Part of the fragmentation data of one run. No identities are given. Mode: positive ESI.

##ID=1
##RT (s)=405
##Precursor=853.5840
115.0719 Th, 11
118.0982 Th, 12
233.1734 Th, 10
301.1213 Th, 10
499.3010 Th, 17
500.2920 Th, 11
583.1343 Th, 11
753.8984 Th, 11
760.1717 Th, 11
808.0021 Th, 46
809.0094 Th, 23
809.0703 Th, 12
828.4602 Th, 13
853.5808 Th, 100
END

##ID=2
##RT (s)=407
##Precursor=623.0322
115.0845 Th, 20
186.9646 Th, 20
250.9660 Th, 21
255.0130 Th, 20
271.9638 Th, 19
285.8392 Th, 23
331.9525 Th, 23
413.9735 Th, 29
415.9674 Th, 26
475.9902 Th, 30
477.9970 Th, 43
540.0024 Th, 100
558.0102 Th, 30
623.0285 Th, 80
END

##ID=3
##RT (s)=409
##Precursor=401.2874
119.0830 Th, 11
184.0729 Th, 17
188.9621 Th, 11
204.1393 Th, 14
258.2514 Th, 12
285.1841 Th, 10
296.2932 Th, 33
297.2951 Th, 17
301.1383 Th, 11
319.0446 Th, 10
332.9878 Th, 10
342.2466 Th, 11
399.1765 Th, 15
401.2845 Th, 100
END

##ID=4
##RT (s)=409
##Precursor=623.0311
110.0799 Th, 24
196.8356 Th, 31
287.9449 Th, 29
290.0148 Th, 33
329.9568 Th, 29
415.9657 Th, 27
455.9904 Th, 38
475.9935 Th, 31
476.0671 Th, 36
477.9876 Th, 78
540.0057 Th, 82
620.4021 Th, 24
621.5094 Th, 27
623.0262 Th, 100
END

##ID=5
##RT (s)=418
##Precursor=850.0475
117.0936 Th, 14
177.1462 Th, 13
330.0526 Th, 12
349.2696 Th, 14
458.3525 Th, 13
469.0067 Th, 12
484.7593 Th, 12
505.3555 Th, 15
591.5801 Th, 13
621.4700 Th, 12
686.2166 Th, 13
807.9975 Th, 100
809.0057 Th, 24
811.0049 Th, 14
END

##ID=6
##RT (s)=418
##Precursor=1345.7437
171.1471 Th, 9
414.2751 Th, 9
427.2698 Th, 13
531.2301 Th, 12
591.2707 Th, 9
673.3732 Th, 20
693.8088 Th, 12
694.0392 Th, 13
695.3566 Th, 100
695.4482 Th, 11
696.3596 Th, 38
697.2111 Th, 10
697.3708 Th, 13
971.9748 Th, 10
END

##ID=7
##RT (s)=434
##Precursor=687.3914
315.1033 Th, 46
316.1077 Th, 11
357.1828 Th, 10
371.2046 Th, 11
395.2770 Th, 52
396.2841 Th, 22
434.2006 Th, 7
503.2462 Th, 21
504.2484 Th, 11
517.2476 Th, 11
541.3328 Th, 20
542.3357 Th, 10
549.4845 Th, 11
687.3892 Th, 100
END

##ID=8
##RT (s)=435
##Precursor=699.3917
169.0487 Th, 11
180.1526 Th, 8
184.0732 Th, 28
191.1545 Th, 8
307.2262 Th, 9
315.1064 Th, 19
357.1845 Th, 8
407.2735 Th, 44
408.2774 Th, 12
409.2773 Th, 8
413.2601 Th, 8
503.2437 Th, 22
553.3294 Th, 21
699.3902 Th, 100
END

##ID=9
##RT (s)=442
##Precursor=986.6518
310.3103 Th, 4
341.3026 Th, 62
342.3055 Th, 9
421.2713 Th, 11
464.3096 Th, 16
465.3138 Th, 10
466.3351 Th, 5
475.1137 Th, 4
482.3236 Th, 100
483.3273 Th, 23
485.2497 Th, 5
485.3406 Th, 5
527.3400 Th, 6
548.3453 Th, 4
END

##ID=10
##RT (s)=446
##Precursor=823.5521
124.9964 Th, 7
184.0732 Th, 11
212.1286 Th, 7
251.1865 Th, 6
264.2704 Th, 9
381.2564 Th, 7
455.3002 Th, 8
485.4380 Th, 7
527.3182 Th, 100
527.4915 Th, 7
528.3162 Th, 47
529.3231 Th, 10
632.6249 Th, 7
676.4465 Th, 8
END

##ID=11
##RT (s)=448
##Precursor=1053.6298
164.0577 Th, 12
322.2234 Th, 11
343.1668 Th, 11
375.2578 Th, 12
495.8114 Th, 11
505.0071 Th, 11
544.2938 Th, 16
546.3467 Th, 53
547.3525 Th, 24
549.3007 Th, 100
549.3660 Th, 18
549.4304 Th, 11
550.3040 Th, 40
751.1282 Th, 11
END

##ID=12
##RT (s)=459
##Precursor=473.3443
133.0656 Th, 12
142.9395 Th, 9
150.0607 Th, 9
201.1174 Th, 9
216.9268 Th, 9
236.0323 Th, 12
237.0993 Th, 9
286.1859 Th, 10
324.3536 Th, 11
340.0000 Th, 10
358.2463 Th, 9
363.1696 Th, 9
435.2328 Th, 9
473.3456 Th, 100
END

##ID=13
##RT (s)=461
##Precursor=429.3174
86.0967 Th, 14
89.0600 Th, 9
109.0978 Th, 8
140.0699 Th, 9
166.0190 Th, 10
168.0770 Th, 9
293.9723 Th, 10
309.2715 Th, 10
310.2788 Th, 9
313.2169 Th, 10
315.9917 Th, 9
328.0912 Th, 10
410.2957 Th, 10
429.3200 Th, 100
END

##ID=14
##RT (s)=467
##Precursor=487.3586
145.0505 Th, 8
177.0882 Th, 9
184.0704 Th, 8
228.1289 Th, 10
254.0966 Th, 9
254.1346 Th, 8
275.0641 Th, 8
291.0045 Th, 8
299.1619 Th, 9
315.1795 Th, 10
320.8584 Th, 8
339.2894 Th, 9
384.7788 Th, 9
487.3589 Th, 100
END

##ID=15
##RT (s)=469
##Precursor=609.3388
104.9970 Th, 6
109.1041 Th, 7
119.0898 Th, 6
130.1423 Th, 7
130.9986 Th, 6
177.1335 Th, 6
194.1207 Th, 8
336.1844 Th, 7
373.1624 Th, 7
373.2047 Th, 6
379.1743 Th, 11
395.2367 Th, 9
467.3799 Th, 8
609.3375 Th, 100
END

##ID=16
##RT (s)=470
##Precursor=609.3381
183.0041 Th, 12
197.0815 Th, 9
213.1406 Th, 12
220.1389 Th, 9
229.0036 Th, 11
252.1708 Th, 10
258.1497 Th, 10
278.2185 Th, 11
282.1748 Th, 12
338.2397 Th, 9
469.0160 Th, 10
555.1819 Th, 12
575.3330 Th, 10
609.3389 Th, 100
END

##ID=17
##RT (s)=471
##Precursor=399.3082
76.0429 Th, 12
95.0809 Th, 11
102.0945 Th, 16
109.1000 Th, 10
121.0633 Th, 13
125.0322 Th, 15
127.0003 Th, 11
189.0800 Th, 11
199.1828 Th, 14
215.1740 Th, 11
254.1539 Th, 10
301.0837 Th, 11
314.2065 Th, 11
399.3092 Th, 100
END

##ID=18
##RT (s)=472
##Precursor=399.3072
131.0827 Th, 12
159.0302 Th, 15
171.0901 Th, 13
184.0731 Th, 19
264.1081 Th, 13
279.2338 Th, 15
319.9937 Th, 12
329.9446 Th, 11
339.2711 Th, 11
340.3851 Th, 11
343.2249 Th, 18
369.2940 Th, 13
392.9123 Th, 12
399.3089 Th, 100
END

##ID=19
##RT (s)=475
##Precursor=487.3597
99.0702 Th, 9
107.0478 Th, 8
181.0462 Th, 8
212.1201 Th, 9
224.8919 Th, 9
269.1489 Th, 9
274.7181 Th, 8
334.0046 Th, 8
337.2129 Th, 9
371.1873 Th, 8
371.2333 Th, 10
427.3524 Th, 9
485.3026 Th, 9
487.3633 Th, 100
END

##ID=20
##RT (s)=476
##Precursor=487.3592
109.0646 Th, 11
135.0034 Th, 10
175.1467 Th, 9
206.9724 Th, 9
209.1228 Th, 16
257.1350 Th, 10
293.1721 Th, 12
297.3323 Th, 10
331.1953 Th, 10
337.2094 Th, 11
363.7229 Th, 11
366.2065 Th, 9
485.2284 Th, 11
487.3587 Th, 100
END

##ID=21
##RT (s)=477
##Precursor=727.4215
157.1033 Th, 14
184.0714 Th, 25
187.0544 Th, 13
211.1225 Th, 16
315.1101 Th, 19
376.2496 Th, 20
376.3171 Th, 17
377.2643 Th, 100
435.3099 Th, 50
436.3121 Th, 19
531.2754 Th, 14
581.3564 Th, 33
666.4907 Th, 16
727.4254 Th, 84
END

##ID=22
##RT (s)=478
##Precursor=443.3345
116.0549 Th, 8
117.0765 Th, 9
121.0938 Th, 10
136.0772 Th, 10
145.1032 Th, 9
148.1069 Th, 9
151.1488 Th, 10
164.1469 Th, 8
168.0100 Th, 8
246.0995 Th, 11
249.1933 Th, 9
279.9983 Th, 8
432.7567 Th, 8
443.3354 Th, 100
END

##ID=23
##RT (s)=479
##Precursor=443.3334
109.0978 Th, 10
145.9762 Th, 9
155.0744 Th, 9
173.9753 Th, 9
180.1476 Th, 10
181.1319 Th, 12
191.0558 Th, 9
193.1525 Th, 16
211.1226 Th, 10
218.1173 Th, 10
225.0440 Th, 9
226.0979 Th, 12
341.1852 Th, 10
443.3335 Th, 100
END

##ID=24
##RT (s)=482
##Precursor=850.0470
142.9478 Th, 12
168.0975 Th, 7
184.0701 Th, 13
203.1295 Th, 9
220.0943 Th, 8
222.0776 Th, 7
275.0937 Th, 9
377.2239 Th, 13
377.2648 Th, 100
378.2704 Th, 36
378.3331 Th, 8
493.8879 Th, 7
656.9534 Th, 8
807.9972 Th, 24
END

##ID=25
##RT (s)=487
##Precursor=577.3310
104.9949 Th, 16
149.0230 Th, 9
233.1121 Th, 16
261.1452 Th, 14
263.1592 Th, 10
275.1247 Th, 10
379.1691 Th, 100
380.1747 Th, 32
407.2050 Th, 50
408.2041 Th, 23
409.2066 Th, 14
447.3026 Th, 13
575.4054 Th, 10
577.3354 Th, 17
END

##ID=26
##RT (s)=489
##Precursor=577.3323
104.9915 Th, 11
149.0198 Th, 12
157.0311 Th, 7
191.0667 Th, 7
233.1155 Th, 23
261.1477 Th, 11
377.2707 Th, 10
379.1707 Th, 100
380.1725 Th, 28
407.2002 Th, 47
408.2063 Th, 9
515.3073 Th, 8
575.4103 Th, 14
577.3354 Th, 15
END

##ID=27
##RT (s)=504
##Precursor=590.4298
87.0437 Th, 84
117.0915 Th, 100
148.0876 Th, 52
185.0763 Th, 49
193.1414 Th, 48
195.1495 Th, 46
248.1171 Th, 45
291.2214 Th, 44
299.1414 Th, 45
418.2751 Th, 45
449.2872 Th, 46
469.3043 Th, 48
576.5446 Th, 45
588.3749 Th, 48
END

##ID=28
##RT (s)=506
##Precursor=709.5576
184.0725 Th, 8
251.2182 Th, 3
294.0439 Th, 3
333.9878 Th, 4
353.2076 Th, 4
353.2652 Th, 100
354.2682 Th, 32
355.2733 Th, 10
377.3037 Th, 4
378.3311 Th, 5
379.2814 Th, 92
380.2069 Th, 4
380.2842 Th, 36
381.2856 Th, 3
END

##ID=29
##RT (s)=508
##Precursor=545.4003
149.1343 Th, 9
238.1165 Th, 9
260.1622 Th, 7
268.2949 Th, 13
270.1671 Th, 8
277.2176 Th, 9
345.1433 Th, 8
371.1411 Th, 9
487.3757 Th, 8
500.4253 Th, 9
503.3060 Th, 9
503.3184 Th, 8
524.5256 Th, 7
545.4022 Th, 100
END

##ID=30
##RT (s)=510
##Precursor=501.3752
81.0704 Th, 10
95.0866 Th, 8
145.1893 Th, 7
151.0750 Th, 8
195.1409 Th, 7
199.0984 Th, 7
285.2816 Th, 8
331.0754 Th, 8
340.2345 Th, 7
345.1360 Th, 7
423.1504 Th, 7
462.3150 Th, 7
499.2653 Th, 10
501.3760 Th, 100
END

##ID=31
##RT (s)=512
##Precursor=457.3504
91.0539 Th, 6
111.0518 Th, 4
144.0779 Th, 5
165.1288 Th, 5
166.7984 Th, 6
166.9833 Th, 5
178.9951 Th, 6
194.9882 Th, 4
195.1492 Th, 5
198.0759 Th, 5
296.0069 Th, 5
366.3125 Th, 7
452.0211 Th, 5
457.3483 Th, 100
END

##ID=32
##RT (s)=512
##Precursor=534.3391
85.1017 Th, 9
165.1364 Th, 11
193.1191 Th, 9
203.1068 Th, 10
222.1068 Th, 14
229.0243 Th, 12
282.2778 Th, 17
300.1561 Th, 9
350.1691 Th, 10
379.2498 Th, 10
419.1362 Th, 10
422.2118 Th, 17
423.2153 Th, 15
534.3409 Th, 100
END

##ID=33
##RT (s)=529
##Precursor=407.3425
81.0684 Th, 15
104.1055 Th, 15
109.1031 Th, 18
118.0809 Th, 16
151.0852 Th, 15
163.1501 Th, 16
164.1087 Th, 13
164.9348 Th, 13
182.0875 Th, 14
184.0734 Th, 15
195.0910 Th, 26
255.2258 Th, 14
264.2679 Th, 19
407.3406 Th, 100
END

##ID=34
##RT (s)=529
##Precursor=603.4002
111.1126 Th, 38
213.0098 Th, 49
223.1453 Th, 41
234.1183 Th, 40
243.2885 Th, 38
270.2521 Th, 39
333.9863 Th, 44
362.1850 Th, 41
371.1642 Th, 38
479.4913 Th, 43
491.2718 Th, 74
521.4346 Th, 41
522.4246 Th, 47
543.3730 Th, 100
END

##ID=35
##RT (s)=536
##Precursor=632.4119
135.9659 Th, 17
183.8169 Th, 17
242.2905 Th, 27
310.9413 Th, 17
320.9995 Th, 20
333.9900 Th, 25
375.2116 Th, 19
460.2676 Th, 34
461.2751 Th, 25
463.2397 Th, 18
502.2838 Th, 20
520.2924 Th, 28
572.3948 Th, 17
632.4120 Th, 100
END

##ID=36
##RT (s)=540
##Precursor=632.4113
138.1068 Th, 14
234.1459 Th, 12
244.1731 Th, 12
250.1794 Th, 28
320.9959 Th, 19
328.2930 Th, 13
333.9875 Th, 21
387.1494 Th, 12
460.2672 Th, 14
461.2719 Th, 16
521.2824 Th, 14
575.3555 Th, 15
630.4061 Th, 20
632.4117 Th, 100
END

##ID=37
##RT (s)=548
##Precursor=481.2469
84.0433 Th, 14
95.0867 Th, 11
125.0965 Th, 12
132.0883 Th, 12
158.1590 Th, 14
168.9879 Th, 12
291.2283 Th, 13
313.1576 Th, 11
425.1936 Th, 15
426.1861 Th, 19
478.3251 Th, 14
478.3782 Th, 11
479.3348 Th, 14
481.2479 Th, 100
END

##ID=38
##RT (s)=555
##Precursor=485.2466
200.1854 Th, 16
210.9087 Th, 16
211.0517 Th, 76
212.0547 Th, 46
243.0226 Th, 19
245.0388 Th, 100
246.0419 Th, 27
257.0341 Th, 28
270.1312 Th, 16
284.0910 Th, 17
299.0474 Th, 46
300.0549 Th, 16
317.0625 Th, 19
485.2520 Th, 50
END

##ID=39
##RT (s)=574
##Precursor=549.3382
117.9557 Th, 19
137.0597 Th, 16
183.0698 Th, 25
252.2692 Th, 16
264.2681 Th, 100
265.0679 Th, 12
278.2880 Th, 12
293.1693 Th, 23
377.1941 Th, 17
489.3162 Th, 18
490.3193 Th, 12
546.3813 Th, 11
547.3859 Th, 13
549.3361 Th, 26
END

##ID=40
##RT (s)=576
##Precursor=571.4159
89.0611 Th, 8
133.1046 Th, 8
205.1250 Th, 12
239.0624 Th, 8
241.0767 Th, 8
242.2107 Th, 8
271.1843 Th, 8
277.1251 Th, 7
322.0665 Th, 9
372.1913 Th, 8
402.4257 Th, 8
527.3615 Th, 10
567.8474 Th, 10
571.4164 Th, 100
END

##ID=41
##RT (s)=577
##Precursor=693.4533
153.1618 Th, 5
211.0935 Th, 20
227.1275 Th, 11
283.2664 Th, 5
437.2174 Th, 21
505.3521 Th, 13
506.3533 Th, 8
549.4957 Th, 12
550.4862 Th, 7
551.4933 Th, 8
552.5029 Th, 8
691.4258 Th, 7
691.5087 Th, 24
693.4528 Th, 100
END

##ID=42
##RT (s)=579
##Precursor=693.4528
115.0762 Th, 23
166.0625 Th, 12
239.2337 Th, 21
260.1586 Th, 12
264.2686 Th, 13
313.2682 Th, 17
437.2067 Th, 16
438.2189 Th, 12
505.3433 Th, 13
549.4882 Th, 27
550.4990 Th, 16
551.4986 Th, 33
691.5117 Th, 67
693.4537 Th, 100
END

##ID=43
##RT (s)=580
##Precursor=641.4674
189.1290 Th, 16
205.0862 Th, 15
216.1395 Th, 22
234.1487 Th, 30
244.1331 Th, 18
253.1455 Th, 23
262.1432 Th, 38
278.1418 Th, 20
280.1544 Th, 100
298.1652 Th, 50
477.3216 Th, 43
478.3172 Th, 30
586.4099 Th, 17
639.4308 Th, 32
END

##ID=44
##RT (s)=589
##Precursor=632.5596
81.0043 Th, 13
81.0723 Th, 13
141.8223 Th, 12
149.0227 Th, 21
189.0853 Th, 12
197.0645 Th, 12
242.1333 Th, 12
242.2848 Th, 100
243.2847 Th, 21
246.1524 Th, 16
249.9563 Th, 12
264.2700 Th, 23
310.1636 Th, 13
568.5912 Th, 12
END

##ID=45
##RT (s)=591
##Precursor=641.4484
174.0879 Th, 14
189.1207 Th, 14
249.0770 Th, 15
260.1378 Th, 14
263.1324 Th, 16
317.1849 Th, 29
335.1951 Th, 18
365.1949 Th, 14
413.2694 Th, 24
466.3372 Th, 18
477.3163 Th, 100
477.3824 Th, 16
478.3187 Th, 15
641.4481 Th, 44
END

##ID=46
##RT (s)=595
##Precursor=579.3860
87.0789 Th, 11
138.9068 Th, 12
169.0913 Th, 11
242.2859 Th, 11
253.2703 Th, 11
255.9919 Th, 14
301.1353 Th, 12
413.2649 Th, 14
467.2605 Th, 28
522.5248 Th, 14
523.3223 Th, 13
576.5300 Th, 12
577.3735 Th, 26
579.3880 Th, 100
END

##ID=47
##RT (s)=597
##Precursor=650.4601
157.1226 Th, 14
235.1344 Th, 13
252.2683 Th, 13
264.2691 Th, 67
265.2733 Th, 22
282.2746 Th, 18
312.3224 Th, 16
314.2255 Th, 13
630.6169 Th, 16
631.6076 Th, 22
647.4119 Th, 100
647.4822 Th, 15
648.4188 Th, 64
650.4611 Th, 45
END

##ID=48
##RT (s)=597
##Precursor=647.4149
157.1218 Th, 23
235.1384 Th, 32
236.1382 Th, 18
262.2562 Th, 36
263.1285 Th, 27
264.2680 Th, 100
281.1415 Th, 31
282.2820 Th, 29
312.3259 Th, 16
313.1078 Th, 17
313.3253 Th, 16
587.3876 Th, 24
645.4855 Th, 18
647.4143 Th, 90
END

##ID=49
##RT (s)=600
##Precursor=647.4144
83.0875 Th, 15
181.1586 Th, 15
262.2570 Th, 52
264.2681 Th, 77
265.2684 Th, 14
281.1438 Th, 15
282.2845 Th, 34
283.2888 Th, 17
474.2608 Th, 14
587.3896 Th, 15
630.6233 Th, 25
632.6703 Th, 14
645.4957 Th, 100
647.4180 Th, 20
END

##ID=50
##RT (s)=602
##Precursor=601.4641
135.1142 Th, 7
137.1320 Th, 7
146.0286 Th, 8
175.0703 Th, 8
260.1656 Th, 11
264.2711 Th, 12
286.2664 Th, 7
304.1507 Th, 7
309.0375 Th, 8
421.2555 Th, 11
556.5453 Th, 8
599.0351 Th, 7
599.4600 Th, 8
601.4656 Th, 100
END

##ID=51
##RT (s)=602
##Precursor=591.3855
113.0530 Th, 17
184.0758 Th, 22
185.0777 Th, 17
193.0483 Th, 39
211.0586 Th, 31
229.0672 Th, 39
285.1363 Th, 25
309.3246 Th, 42
310.3076 Th, 100
324.1247 Th, 17
479.2635 Th, 29
481.2743 Th, 32
531.3604 Th, 27
591.3862 Th, 92
END

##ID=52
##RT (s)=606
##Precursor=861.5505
415.1747 Th, 100
416.1777 Th, 29
471.2374 Th, 88
472.2378 Th, 29
473.2421 Th, 12
527.2992 Th, 88
528.3055 Th, 21
563.2275 Th, 24
581.2358 Th, 30
619.2884 Th, 19
637.3006 Th, 17
675.3524 Th, 24
731.4131 Th, 12
861.5466 Th, 11
END

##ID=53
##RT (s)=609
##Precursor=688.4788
87.0456 Th, 12
242.2856 Th, 18
251.0933 Th, 11
308.1501 Th, 17
523.4694 Th, 14
545.4542 Th, 13
549.4871 Th, 21
550.4919 Th, 12
551.5037 Th, 19
576.3434 Th, 21
682.7536 Th, 12
685.4279 Th, 14
686.4604 Th, 23
688.4757 Th, 100
END

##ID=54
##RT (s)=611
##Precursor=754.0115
87.0442 Th, 39
117.0885 Th, 24
145.0874 Th, 26
175.1332 Th, 21
184.0739 Th, 53
200.1206 Th, 100
203.1281 Th, 64
204.1327 Th, 17
229.1460 Th, 26
258.1637 Th, 56
261.1691 Th, 17
319.2113 Th, 34
334.1669 Th, 22
408.2420 Th, 21
END

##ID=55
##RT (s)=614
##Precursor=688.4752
189.0955 Th, 4
218.1564 Th, 3
251.0910 Th, 19
262.1432 Th, 7
308.1504 Th, 19
309.1518 Th, 5
516.3288 Th, 12
549.4894 Th, 5
576.3492 Th, 8
577.3419 Th, 4
628.4538 Th, 15
629.4578 Th, 9
686.4570 Th, 11
688.4749 Th, 100
END

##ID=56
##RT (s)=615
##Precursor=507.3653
105.0010 Th, 15
117.0872 Th, 15
123.1212 Th, 16
165.0854 Th, 16
252.2368 Th, 15
254.2423 Th, 16
282.2813 Th, 16
283.2763 Th, 15
395.2397 Th, 36
458.2765 Th, 17
504.2820 Th, 33
505.3642 Th, 18
505.4317 Th, 15
507.3604 Th, 100
END

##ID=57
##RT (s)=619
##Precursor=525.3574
109.1019 Th, 45
163.0307 Th, 37
179.0723 Th, 48
190.9760 Th, 44
197.1231 Th, 37
212.2387 Th, 39
225.0737 Th, 43
236.1759 Th, 48
252.2399 Th, 37
387.1530 Th, 41
522.5939 Th, 100
523.3819 Th, 39
523.4474 Th, 37
523.5926 Th, 42
END

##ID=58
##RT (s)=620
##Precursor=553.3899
189.1181 Th, 20
213.2130 Th, 17
255.1656 Th, 20
264.2693 Th, 31
267.2936 Th, 18
280.2711 Th, 30
282.2771 Th, 40
321.3357 Th, 17
533.5605 Th, 17
550.6260 Th, 100
551.3766 Th, 30
551.4180 Th, 19
551.6325 Th, 59
553.3902 Th, 69
END

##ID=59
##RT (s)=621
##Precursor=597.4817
115.0869 Th, 11
166.1369 Th, 11
177.0893 Th, 12
190.1204 Th, 14
193.1386 Th, 14
220.0986 Th, 19
221.1840 Th, 14
226.1098 Th, 11
264.1218 Th, 100
265.2719 Th, 15
266.1310 Th, 21
338.1984 Th, 15
343.2960 Th, 11
488.3001 Th, 12
END

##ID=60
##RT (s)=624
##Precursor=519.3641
59.0622 Th, 7
213.0998 Th, 8
236.1790 Th, 8
251.0450 Th, 12
261.1637 Th, 9
307.1182 Th, 26
349.1509 Th, 8
363.3323 Th, 7
407.2388 Th, 10
463.4059 Th, 7
516.3571 Th, 10
516.4898 Th, 11
517.3510 Th, 10
519.3622 Th, 100
END

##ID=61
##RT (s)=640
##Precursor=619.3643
133.0908 Th, 34
263.2623 Th, 31
264.2708 Th, 70
265.2789 Th, 33
282.2771 Th, 41
291.9478 Th, 30
354.3703 Th, 30
455.9730 Th, 29
540.0057 Th, 50
541.0025 Th, 33
573.3604 Th, 50
616.5840 Th, 43
617.5015 Th, 33
619.3651 Th, 100
END

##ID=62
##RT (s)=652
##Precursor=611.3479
83.0604 Th, 8
139.0663 Th, 8
151.0732 Th, 15
169.0527 Th, 12
195.0608 Th, 8
198.1434 Th, 8
283.2668 Th, 9
313.1823 Th, 100
314.1851 Th, 12
553.3897 Th, 97
554.3965 Th, 26
555.3868 Th, 9
608.5800 Th, 8
609.3391 Th, 19
END

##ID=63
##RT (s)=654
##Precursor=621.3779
263.2047 Th, 11
264.2688 Th, 32
265.2792 Th, 15
268.7646 Th, 11
306.2834 Th, 11
313.1814 Th, 100
314.1844 Th, 21
539.8611 Th, 12
540.0008 Th, 22
553.3908 Th, 72
554.3865 Th, 22
619.3666 Th, 69
619.4317 Th, 16
621.3690 Th, 12
END

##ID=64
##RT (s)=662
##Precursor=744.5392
105.0541 Th, 16
184.0726 Th, 24
186.0717 Th, 14
203.1241 Th, 22
260.1594 Th, 28
305.1849 Th, 15
405.2959 Th, 14
553.3896 Th, 17
602.5241 Th, 18
603.5336 Th, 36
604.5293 Th, 36
605.5473 Th, 42
742.5153 Th, 26
744.5372 Th, 100
END

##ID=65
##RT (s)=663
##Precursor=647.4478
114.0741 Th, 12
190.1201 Th, 17
211.0598 Th, 32
213.0741 Th, 61
252.2676 Th, 17
264.2686 Th, 85
407.2112 Th, 15
408.2369 Th, 12
535.3298 Th, 16
537.3373 Th, 14
588.5283 Th, 14
588.5645 Th, 14
589.4325 Th, 14
647.4426 Th, 100
END

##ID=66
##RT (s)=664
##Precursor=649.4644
193.0477 Th, 11
195.0664 Th, 12
211.0559 Th, 8
213.0791 Th, 15
252.2639 Th, 8
264.2694 Th, 25
265.2680 Th, 13
282.2783 Th, 8
294.1316 Th, 7
477.3274 Th, 9
535.3220 Th, 18
537.3387 Th, 29
647.4482 Th, 52
649.4621 Th, 100
END

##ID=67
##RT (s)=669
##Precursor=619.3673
221.1962 Th, 18
233.2254 Th, 20
236.2558 Th, 21
264.2670 Th, 42
265.2701 Th, 18
268.2988 Th, 17
282.2819 Th, 18
385.1851 Th, 32
415.9906 Th, 20
540.0076 Th, 33
559.5139 Th, 28
560.5441 Th, 22
616.5832 Th, 24
619.3643 Th, 100
END

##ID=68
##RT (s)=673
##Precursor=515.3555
100.1118 Th, 16
109.0959 Th, 14
201.1601 Th, 14
248.1686 Th, 13
255.1723 Th, 15
256.2673 Th, 13
257.2669 Th, 25
260.1579 Th, 18
284.2672 Th, 16
334.8012 Th, 13
348.9881 Th, 14
353.2306 Th, 14
469.3202 Th, 13
515.3553 Th, 100
END

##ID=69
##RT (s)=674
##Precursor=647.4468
211.0605 Th, 35
213.0735 Th, 16
262.2544 Th, 16
264.2713 Th, 18
265.2743 Th, 14
283.2779 Th, 16
391.2833 Th, 17
474.2992 Th, 16
475.2963 Th, 23
535.3190 Th, 18
587.4313 Th, 31
591.3765 Th, 18
645.4328 Th, 18
647.4494 Th, 100
END

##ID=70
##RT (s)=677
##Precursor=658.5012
153.0932 Th, 16
225.0772 Th, 11
259.1825 Th, 11
317.2071 Th, 12
365.1310 Th, 13
419.1941 Th, 12
432.2441 Th, 18
544.3555 Th, 20
546.3771 Th, 15
561.4808 Th, 12
629.4780 Th, 11
655.4969 Th, 12
656.4833 Th, 100
658.4974 Th, 62
END

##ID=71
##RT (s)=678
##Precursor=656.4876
133.0887 Th, 11
182.1260 Th, 13
191.0588 Th, 11
225.0801 Th, 20
264.1224 Th, 13
320.1115 Th, 13
432.2344 Th, 11
434.2638 Th, 12
434.2928 Th, 12
544.3583 Th, 43
546.3740 Th, 28
547.3802 Th, 26
653.5709 Th, 11
656.4850 Th, 100
END

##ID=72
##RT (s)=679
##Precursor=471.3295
149.0570 Th, 7
175.1469 Th, 8
186.9949 Th, 7
187.1091 Th, 8
189.1676 Th, 9
255.2263 Th, 9
262.8501 Th, 7
407.0132 Th, 7
413.3055 Th, 8
456.4281 Th, 9
467.8074 Th, 7
468.3880 Th, 7
468.4568 Th, 8
471.3248 Th, 100
END

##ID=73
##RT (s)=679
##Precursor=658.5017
225.0787 Th, 9
288.1870 Th, 4
324.1466 Th, 5
373.2396 Th, 5
432.1289 Th, 4
544.3630 Th, 10
546.3744 Th, 21
547.3775 Th, 5
548.3839 Th, 5
549.3336 Th, 5
655.5004 Th, 6
656.4866 Th, 49
656.5643 Th, 5
658.4994 Th, 100
END

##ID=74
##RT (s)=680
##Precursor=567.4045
218.0324 Th, 13
252.2697 Th, 18
264.2690 Th, 100
265.2767 Th, 19
281.2949 Th, 18
282.2791 Th, 67
283.2809 Th, 16
299.3048 Th, 17
310.3086 Th, 55
312.3162 Th, 12
313.1772 Th, 24
327.2020 Th, 27
327.3388 Th, 20
567.4010 Th, 38
END

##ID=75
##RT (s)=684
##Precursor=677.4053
80.9490 Th, 15
97.0272 Th, 12
105.0766 Th, 12
123.1148 Th, 12
190.9050 Th, 12
240.2027 Th, 14
264.2652 Th, 12
372.2572 Th, 12
504.3562 Th, 12
629.2809 Th, 15
631.3999 Th, 16
674.4987 Th, 18
675.5098 Th, 16
677.4064 Th, 100
END

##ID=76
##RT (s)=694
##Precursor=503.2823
133.0841 Th, 11
231.9975 Th, 12
262.1672 Th, 11
301.1459 Th, 16
338.3312 Th, 12
345.2806 Th, 13
345.3915 Th, 12
399.2436 Th, 12
411.2802 Th, 11
457.2816 Th, 21
458.2906 Th, 12
500.2928 Th, 14
501.3494 Th, 21
503.2810 Th, 100
END

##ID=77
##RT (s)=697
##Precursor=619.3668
107.0500 Th, 26
163.1172 Th, 23
219.1765 Th, 33
227.1424 Th, 21
229.9261 Th, 21
259.2112 Th, 21
264.2703 Th, 51
291.1099 Th, 20
371.9693 Th, 20
411.9849 Th, 25
415.9655 Th, 21
492.3083 Th, 20
540.0029 Th, 35
619.3661 Th, 100
END

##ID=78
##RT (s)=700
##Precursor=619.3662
173.1220 Th, 13
228.9077 Th, 13
264.2695 Th, 26
282.2747 Th, 15
292.2272 Th, 16
292.2986 Th, 13
296.9902 Th, 17
395.9689 Th, 15
519.3206 Th, 17
540.0003 Th, 17
558.0201 Th, 15
599.5670 Th, 16
616.5927 Th, 15
619.3641 Th, 100
END

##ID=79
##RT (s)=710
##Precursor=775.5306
193.0895 Th, 65
201.1146 Th, 34
249.1461 Th, 35
267.0898 Th, 40
319.2580 Th, 39
353.1926 Th, 35
367.1731 Th, 34
597.4838 Th, 60
673.4980 Th, 37
677.5641 Th, 36
693.9898 Th, 65
737.0576 Th, 43
773.6220 Th, 66
775.5311 Th, 100
END

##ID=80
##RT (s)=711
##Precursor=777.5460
87.0455 Th, 32
101.0946 Th, 18
277.1648 Th, 21
357.1486 Th, 19
525.8470 Th, 20
575.5015 Th, 32
597.4911 Th, 28
663.4014 Th, 25
664.4235 Th, 18
693.9893 Th, 28
694.1182 Th, 19
721.4760 Th, 21
775.5325 Th, 75
777.5474 Th, 100
END

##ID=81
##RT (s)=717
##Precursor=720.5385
119.1006 Th, 16
175.1624 Th, 15
232.7882 Th, 16
258.1546 Th, 16
278.1421 Th, 18
437.2052 Th, 19
452.2921 Th, 16
539.8559 Th, 15
548.3921 Th, 23
577.5160 Th, 60
578.5209 Th, 41
608.4096 Th, 26
608.5355 Th, 18
720.5363 Th, 100
END

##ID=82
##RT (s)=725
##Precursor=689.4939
71.0085 Th, 17
236.1303 Th, 14
285.2619 Th, 19
321.2825 Th, 14
425.3128 Th, 15
514.3331 Th, 16
539.6072 Th, 14
549.4862 Th, 37
577.3768 Th, 38
577.4561 Th, 14
578.3763 Th, 26
579.3882 Th, 20
619.5336 Th, 33
689.4967 Th, 100
END

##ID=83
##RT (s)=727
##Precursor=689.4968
100.0799 Th, 15
195.0662 Th, 13
221.0393 Th, 13
465.2495 Th, 17
538.5898 Th, 17
549.5058 Th, 14
567.2557 Th, 14
577.3682 Th, 23
577.5281 Th, 17
578.3764 Th, 17
579.3927 Th, 15
619.5226 Th, 16
685.4886 Th, 13
689.4980 Th, 100
END

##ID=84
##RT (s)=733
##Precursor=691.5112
137.1064 Th, 6
184.0732 Th, 6
257.1574 Th, 7
342.0965 Th, 6
459.2179 Th, 6
500.5104 Th, 6
539.5914 Th, 7
549.4854 Th, 7
577.3729 Th, 7
578.3566 Th, 8
579.3878 Th, 12
688.8132 Th, 6
689.4916 Th, 28
691.5133 Th, 100
END

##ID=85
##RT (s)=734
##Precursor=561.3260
139.0358 Th, 16
222.9734 Th, 12
236.1181 Th, 11
282.2793 Th, 19
393.1411 Th, 13
399.2358 Th, 11
457.2775 Th, 11
493.1598 Th, 14
513.3461 Th, 14
515.3271 Th, 26
516.3229 Th, 20
559.3797 Th, 100
559.5104 Th, 60
561.3210 Th, 73
END

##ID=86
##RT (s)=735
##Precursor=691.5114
109.0980 Th, 7
449.2482 Th, 7
462.3332 Th, 7
465.2469 Th, 8
538.5843 Th, 9
549.4933 Th, 9
577.3617 Th, 10
577.4716 Th, 9
578.3730 Th, 10
579.3818 Th, 13
580.3821 Th, 8
689.4424 Th, 16
689.4955 Th, 26
691.5108 Th, 100
END

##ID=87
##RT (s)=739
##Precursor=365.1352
97.8985 Th, 86
105.0357 Th, 100
188.0754 Th, 51
278.9384 Th, 97
306.3040 Th, 59
324.3217 Th, 87
324.3683 Th, 59
326.3654 Th, 87
333.1698 Th, 76
345.1512 Th, 71
348.2269 Th, 54
350.0320 Th, 81
365.1390 Th, 94
END

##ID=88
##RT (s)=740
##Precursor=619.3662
87.0512 Th, 16
264.2724 Th, 21
291.9311 Th, 14
331.9518 Th, 13
332.8506 Th, 14
343.2298 Th, 13
353.0957 Th, 15
354.0114 Th, 14
413.9682 Th, 13
457.9961 Th, 14
478.0132 Th, 18
515.3252 Th, 14
573.3701 Th, 18
619.3657 Th, 100
END

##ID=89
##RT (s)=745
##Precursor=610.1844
149.0448 Th, 21
221.0866 Th, 21
239.1010 Th, 36
240.0988 Th, 43
267.0001 Th, 22
281.0540 Th, 25
285.0080 Th, 30
299.0595 Th, 49
355.0710 Th, 100
356.0721 Th, 48
357.0709 Th, 23
360.0213 Th, 19
400.9828 Th, 22
415.0404 Th, 19
END

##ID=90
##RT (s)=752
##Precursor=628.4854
117.9644 Th, 9
197.0591 Th, 10
239.1425 Th, 10
245.1526 Th, 10
252.2655 Th, 10
299.8777 Th, 11
314.2170 Th, 10
426.7487 Th, 10
463.0041 Th, 10
560.5009 Th, 100
560.5724 Th, 14
561.5070 Th, 17
612.5634 Th, 10
626.5905 Th, 10
END

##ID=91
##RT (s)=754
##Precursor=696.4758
112.0831 Th, 12
408.3098 Th, 11
507.4549 Th, 11
538.5875 Th, 16
539.6398 Th, 11
558.9876 Th, 11
560.4078 Th, 14
560.5012 Th, 100
561.5043 Th, 31
562.5065 Th, 10
563.5038 Th, 10
578.5250 Th, 12
694.3555 Th, 11
694.4026 Th, 13
END

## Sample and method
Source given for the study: Homo sapiens
Acquired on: maXis
Preparation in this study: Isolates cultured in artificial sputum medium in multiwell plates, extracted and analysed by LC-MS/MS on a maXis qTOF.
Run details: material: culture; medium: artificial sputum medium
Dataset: CF Strains ASM Media
